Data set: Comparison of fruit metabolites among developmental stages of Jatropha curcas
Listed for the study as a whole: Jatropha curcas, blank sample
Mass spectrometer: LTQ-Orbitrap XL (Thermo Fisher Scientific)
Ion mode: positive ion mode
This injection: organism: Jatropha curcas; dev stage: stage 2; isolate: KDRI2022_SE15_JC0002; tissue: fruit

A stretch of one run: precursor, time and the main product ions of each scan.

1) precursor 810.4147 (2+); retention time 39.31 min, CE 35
665.840:8 679.753:26 680.618:30 722.617:14 736.575:100 737.510:20 788.086:13 793.559:7 801.836:15 1065.446:10 1164.498:20 1165.477:11 1221.538:8 1222.540:5

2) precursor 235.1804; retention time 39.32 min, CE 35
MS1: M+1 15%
86.047:100 87.078:50 166.101:19

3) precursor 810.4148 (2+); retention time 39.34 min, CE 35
666.076:13 680.084:53 681.123:10 722.595:14 736.590:100 737.583:20 787.817:10 788.600:8 793.272:6 801.755:11 1065.429:8 1164.485:20 1165.462:12 1221.464:7

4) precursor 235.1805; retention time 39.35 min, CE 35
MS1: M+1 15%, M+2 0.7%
86.051:100 87.098:51 166.075:15

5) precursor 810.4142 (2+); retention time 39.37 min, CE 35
666.065:13 680.073:52 681.125:9 722.480:9 723.098:7 736.584:100 737.560:19 788.040:15 793.587:7 801.873:12 1065.456:8 1164.458:20 1165.519:12 1221.503:7

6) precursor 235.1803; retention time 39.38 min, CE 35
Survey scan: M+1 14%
86.106:100 87.102:51 166.155:17

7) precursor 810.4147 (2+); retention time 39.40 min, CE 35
665.880:13 666.575:13 680.115:91 681.127:17 722.648:23 736.354:100 737.159:97 788.078:27 793.724:10 801.875:28 1065.446:13 1164.498:31 1165.575:19 1221.561:13

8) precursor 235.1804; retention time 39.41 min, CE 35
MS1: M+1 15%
86.023:100 87.075:56 166.063:22

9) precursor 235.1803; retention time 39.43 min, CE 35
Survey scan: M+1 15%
86.069:100 87.131:6

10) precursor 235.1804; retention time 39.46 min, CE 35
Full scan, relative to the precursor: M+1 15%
86.053:100 87.090:6

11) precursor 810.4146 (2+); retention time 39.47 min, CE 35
666.212:17 679.769:19 680.505:52 722.766:15 736.737:100 737.509:24 788.636:17 801.731:25 802.464:39 1065.386:6 1066.411:8 1164.509:15 1165.540:22 1222.553:10

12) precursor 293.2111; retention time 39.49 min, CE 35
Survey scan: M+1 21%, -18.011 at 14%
275.177:100

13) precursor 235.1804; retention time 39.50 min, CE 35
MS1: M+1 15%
86.077:100 87.053:5

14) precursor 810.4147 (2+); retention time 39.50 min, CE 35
666.163:15 680.132:52 681.031:9 722.665:14 736.740:100 737.479:15 788.141:11 802.060:52 802.983:6 1065.459:7 1164.486:17 1165.531:16 1221.527:9 1222.563:7

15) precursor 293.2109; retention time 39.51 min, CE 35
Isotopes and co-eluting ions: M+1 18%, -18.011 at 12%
275.168:100 276.271:6

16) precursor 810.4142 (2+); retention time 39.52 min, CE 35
666.088:11 680.073:52 681.200:9 722.651:11 736.588:100 737.579:17 787.832:7 788.508:13 801.873:14 1065.439:7 1164.436:19 1165.504:11 1221.481:6 1222.500:6

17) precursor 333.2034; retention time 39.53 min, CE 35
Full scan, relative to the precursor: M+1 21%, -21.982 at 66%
145.087:6 149.164:6 151.133:10 185.059:5 207.150:14 241.217:13 257.296:10 263.136:100 264.172:27 275.233:5 295.276:7 296.245:6 315.319:17 316.331:15

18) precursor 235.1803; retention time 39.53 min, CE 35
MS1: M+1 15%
86.060:100 87.095:58 166.177:19

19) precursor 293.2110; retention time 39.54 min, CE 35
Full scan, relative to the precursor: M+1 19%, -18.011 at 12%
275.173:100 276.205:4

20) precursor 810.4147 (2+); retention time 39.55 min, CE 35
666.072:20 680.051:79 681.033:17 722.430:12 723.219:14 736.400:100 737.044:92 787.823:12 788.575:17 801.765:23 1065.465:13 1164.446:32 1165.499:19 1221.504:14

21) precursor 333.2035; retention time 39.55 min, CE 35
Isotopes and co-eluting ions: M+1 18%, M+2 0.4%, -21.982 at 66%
145.152:6 149.069:6 171.148:5 207.104:18 241.265:8 257.242:8 263.107:100 264.098:21 313.219:8 315.313:14 316.339:15

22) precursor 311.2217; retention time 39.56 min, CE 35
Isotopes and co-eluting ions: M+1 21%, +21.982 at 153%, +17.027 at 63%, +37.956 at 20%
246.981:6 283.062:10 293.172:100

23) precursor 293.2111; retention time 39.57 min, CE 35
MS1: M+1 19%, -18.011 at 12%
275.178:100

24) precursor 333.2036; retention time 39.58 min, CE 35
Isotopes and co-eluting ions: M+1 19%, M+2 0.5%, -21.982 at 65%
149.008:5 207.168:10 208.112:4 241.190:12 261.101:4 263.190:100 264.216:20 298.221:5 313.879:4 315.321:18 316.257:18

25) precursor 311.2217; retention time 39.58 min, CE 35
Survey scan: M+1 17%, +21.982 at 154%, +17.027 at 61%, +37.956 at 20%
201.956:4 203.995:11 235.108:4 244.046:9 246.115:23 247.106:6 267.961:19 275.264:9 282.045:35 283.104:5 284.099:10 293.210:100

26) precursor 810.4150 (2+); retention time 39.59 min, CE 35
666.074:15 679.862:30 680.508:23 722.417:8 723.113:5 736.665:100 788.054:16 793.198:5 801.956:38 1065.404:9 1164.441:19 1165.503:10 1221.453:9 1222.554:5

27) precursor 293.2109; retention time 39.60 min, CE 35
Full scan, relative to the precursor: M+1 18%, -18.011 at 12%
275.182:100

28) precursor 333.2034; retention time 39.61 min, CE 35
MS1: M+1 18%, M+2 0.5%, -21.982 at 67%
145.032:5 149.002:5 175.191:5 205.053:6 207.216:14 239.233:9 245.135:5 263.082:100 264.121:28 297.356:6 313.753:8 315.101:15 316.234:21

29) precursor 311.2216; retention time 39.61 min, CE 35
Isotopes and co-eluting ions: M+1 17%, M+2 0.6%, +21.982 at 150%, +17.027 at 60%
204.035:10 244.035:11 246.084:24 247.067:7 267.968:19 282.042:33 283.060:4 284.081:10 293.130:100

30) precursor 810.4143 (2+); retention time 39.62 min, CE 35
666.102:23 679.863:49 680.508:40 722.372:15 736.351:100 737.016:72 787.867:14 788.629:12 801.818:46 802.556:15 1065.436:13 1164.489:35 1165.510:20 1221.518:14

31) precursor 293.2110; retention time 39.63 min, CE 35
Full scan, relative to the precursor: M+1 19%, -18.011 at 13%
275.175:100 276.193:4

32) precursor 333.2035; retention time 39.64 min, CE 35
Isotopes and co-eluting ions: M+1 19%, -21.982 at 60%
207.235:12 257.206:5 261.267:6 263.122:100 264.190:16 275.347:5 297.198:7 313.178:5 314.216:5 315.201:20 316.313:17

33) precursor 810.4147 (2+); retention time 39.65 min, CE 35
665.794:7 666.534:9 679.827:31 680.489:34 722.623:16 736.536:100 737.509:21 788.069:15 802.003:11 1065.429:8 1164.380:19 1165.517:13 1221.447:9 1222.514:5

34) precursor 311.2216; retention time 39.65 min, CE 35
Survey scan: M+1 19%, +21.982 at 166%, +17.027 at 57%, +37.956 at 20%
247.053:5 269.023:4 275.148:13 283.089:12 293.128:100

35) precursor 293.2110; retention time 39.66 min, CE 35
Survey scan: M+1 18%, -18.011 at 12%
275.154:100 276.143:5

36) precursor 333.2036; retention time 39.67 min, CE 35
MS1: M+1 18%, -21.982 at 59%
171.113:8 172.961:5 190.885:5 207.078:17 241.202:8 259.243:6 263.269:100 264.145:19 295.135:6 297.298:9 313.371:9 314.102:6 315.271:21 316.276:17

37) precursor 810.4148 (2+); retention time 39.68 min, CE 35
666.076:20 679.830:46 680.511:55 722.336:11 723.022:11 736.326:100 737.157:99 788.254:30 802.147:19 1065.394:14 1164.473:29 1165.500:18 1221.516:15 1222.550:9

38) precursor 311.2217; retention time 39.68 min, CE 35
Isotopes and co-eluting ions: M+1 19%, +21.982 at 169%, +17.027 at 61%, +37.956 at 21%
246.124:4 247.095:11 269.074:5 275.220:11 282.969:20 293.145:100

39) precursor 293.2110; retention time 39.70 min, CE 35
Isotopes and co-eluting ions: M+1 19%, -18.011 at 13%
275.167:100

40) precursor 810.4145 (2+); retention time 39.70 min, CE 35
666.553:9 679.833:31 680.576:35 722.364:6 723.076:8 736.612:100 737.617:14 787.778:8 788.494:12 801.940:12 1065.366:7 1164.438:18 1165.491:12 1221.443:7

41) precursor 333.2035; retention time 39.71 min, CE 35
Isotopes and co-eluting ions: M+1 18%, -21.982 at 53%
150.958:10 191.091:10 207.032:13 239.168:7 241.276:19 259.290:9 263.102:100 264.212:26 279.269:12 297.356:16 313.307:17 314.376:14 315.120:22 316.225:21

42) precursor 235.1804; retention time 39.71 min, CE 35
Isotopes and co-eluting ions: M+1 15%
86.065:100 87.106:44 166.090:19

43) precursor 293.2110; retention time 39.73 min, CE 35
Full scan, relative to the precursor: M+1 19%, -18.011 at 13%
275.168:100 276.254:5

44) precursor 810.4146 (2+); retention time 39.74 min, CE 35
666.054:15 680.079:57 681.117:9 722.622:16 736.564:100 737.554:20 788.038:15 793.613:6 801.765:13 1065.438:9 1066.452:5 1164.492:19 1165.514:11 1221.555:8

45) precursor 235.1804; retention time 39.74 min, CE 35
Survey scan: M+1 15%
86.033:100 87.095:7

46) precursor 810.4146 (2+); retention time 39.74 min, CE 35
666.560:13 680.243:56 681.120:15 722.738:14 736.736:100 737.486:31 788.677:17 802.325:63 1065.470:8 1066.496:8 1164.453:14 1165.504:23 1166.612:7 1222.569:9

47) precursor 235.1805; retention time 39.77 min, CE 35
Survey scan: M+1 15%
86.089:100 87.097:6

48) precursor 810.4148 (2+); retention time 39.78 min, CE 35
666.550:21 680.460:82 722.832:18 736.731:100 737.513:34 788.209:12 789.051:9 802.343:61 1066.412:12 1164.547:16 1165.530:25 1166.445:8 1221.611:7 1222.521:11

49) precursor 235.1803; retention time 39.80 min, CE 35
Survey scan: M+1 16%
86.079:100 87.078:6

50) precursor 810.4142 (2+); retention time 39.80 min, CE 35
666.047:18 679.845:41 680.555:58 722.391:11 723.184:15 736.354:100 737.085:100 738.260:9 788.120:24 801.927:60 1065.417:13 1164.506:32 1165.448:18 1221.618:9

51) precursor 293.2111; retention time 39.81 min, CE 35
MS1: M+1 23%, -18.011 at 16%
275.155:100

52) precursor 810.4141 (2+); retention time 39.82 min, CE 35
666.133:14 679.798:27 680.511:30 722.660:14 736.580:100 737.573:16 788.079:16 793.188:6 801.743:11 1065.456:8 1164.481:18 1165.472:11 1221.592:8 1222.585:6

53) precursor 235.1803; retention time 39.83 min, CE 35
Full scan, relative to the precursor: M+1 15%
86.077:100 87.130:6

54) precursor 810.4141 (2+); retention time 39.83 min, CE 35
666.145:21 680.056:80 681.005:16 722.650:17 736.382:100 737.056:95 787.822:14 788.487:18 793.587:12 801.899:47 1065.434:13 1164.472:33 1165.519:21 1221.572:13

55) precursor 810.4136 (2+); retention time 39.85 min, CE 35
665.813:8 666.541:9 680.090:54 681.152:9 722.361:8 723.046:10 736.604:100 737.574:17 787.842:11 788.521:8 801.766:14 1065.448:9 1164.450:20 1165.518:12

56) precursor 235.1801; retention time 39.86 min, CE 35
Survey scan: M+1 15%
86.105:100 87.084:5

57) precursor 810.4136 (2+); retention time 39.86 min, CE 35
666.074:15 680.042:67 681.028:17 722.412:12 723.155:9 736.298:75 737.121:100 787.853:12 788.561:14 801.840:36 1065.396:10 1164.467:25 1165.542:18 1221.552:9

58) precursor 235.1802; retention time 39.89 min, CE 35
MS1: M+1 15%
86.060:100 87.065:5

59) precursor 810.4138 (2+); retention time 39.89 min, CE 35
666.075:21 679.782:42 680.526:49 722.697:25 736.441:100 737.108:99 788.090:29 801.986:43 994.476:9 1065.463:14 1066.520:9 1164.499:28 1165.501:22 1221.576:13

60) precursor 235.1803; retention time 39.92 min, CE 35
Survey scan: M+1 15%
86.053:100 87.109:6
